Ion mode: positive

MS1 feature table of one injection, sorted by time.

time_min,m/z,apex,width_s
7.40,110.015,2.8e1,16
7.42,396.220,5.5e1,3
7.42,432.104,3.3e1,4
7.42,473.137,3.0e1,4
7.42,401.172,5.7e1,4
7.42,127.039,2.1e1,3
7.42,231.043,1.7e1,3
7.42,301.968,1.6e1,3
7.43,433.106,1.9e1,4
7.43,127.036,1.4e1,5
7.44,171.991,1.9e1,9
7.45,156.971,1.3e1,4
7.48,241.880,1.5e1,6
7.48,141.958,4.3e1,18
7.52,294.129,1.4e1,4
7.53,283.065,3.9e1,5
7.53,112.958,2.0e1,4
7.53,211.131,2.0e1,4
7.53,123.114,1.5e1,5
7.53,238.066,5.6e1,3
7.53,283.059,3.7e1,4
7.53,115.962,1.9e1,11
7.53,169.975,1.7e1,10
7.53,284.066,1.7e1,3
7.54,158.002,1.7e1,4
7.57,130.963,4.7e1,4
7.57,145.930,2.1e1,2
7.58,843.223,1.6e1,3
7.59,213.148,7.7e1,5
7.59,613.308,2.5e1,5
7.60,213.145,5.8e1,4
7.60,719.387,5.7e1,3
7.60,362.283,5.3e1,4
7.60,267.063,4.5e1,5
7.60,348.273,3.7e1,4
7.60,521.286,3.2e1,4
7.60,167.140,2.5e1,4
7.60,112.012,2.5e1,5
7.61,177.125,5.1e1,4
7.61,882.468,4.1e1,2
